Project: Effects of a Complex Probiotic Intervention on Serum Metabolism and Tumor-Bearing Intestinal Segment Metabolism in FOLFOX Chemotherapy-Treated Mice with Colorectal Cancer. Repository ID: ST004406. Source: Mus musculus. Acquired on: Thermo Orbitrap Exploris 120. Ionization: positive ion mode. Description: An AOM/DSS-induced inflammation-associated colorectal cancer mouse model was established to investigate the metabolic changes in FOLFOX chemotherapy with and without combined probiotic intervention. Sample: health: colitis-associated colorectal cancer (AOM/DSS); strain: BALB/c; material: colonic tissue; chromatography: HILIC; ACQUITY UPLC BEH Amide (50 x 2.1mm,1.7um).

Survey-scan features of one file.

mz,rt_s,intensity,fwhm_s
139.915,9,1.1e6,5
649.124,12,3.9e5,2
395.055,13,6.6e5,3
651.140,13,4.2e5,3
408.368,14,1.3e6,4
488.325,14,1.2e6,3
336.311,14,1.1e6,2
364.342,14,7.4e5,3
460.294,15,2.1e6,3
706.598,15,3.8e6,3
704.583,15,2.8e6,3
846.754,15,2.8e6,3
678.567,15,2.7e6,3
445.368,15,2.6e6,2
447.383,15,2.3e6,2
848.769,15,2.0e6,3
496.420,15,1.4e6,5
532.354,16,3.8e6,3
504.321,16,3.0e6,3
226.180,16,1.4e6,3
365.320,16,1.2e6,3
367.335,17,5.3e5,4
468.389,17,3.3e6,2
324.237,17,3.3e6,3
482.404,17,2.2e6,5
312.238,18,3.0e6,2
370.279,18,2.8e6,2
245.186,18,2.2e6,3
268.212,18,1.8e6,3
556.442,18,1.3e6,5
86.096,18,1.3e6,7
845.528,18,9.0e5,2
346.277,18,8.6e5,7
277.156,18,6.0e5,7
87.401,19,3.9e6,2
778.574,19,2.8e6,2
815.633,19,2.6e6,3
87.288,19,2.1e6,2
87.512,19,1.8e6,2
82.957,19,1.7e6,3
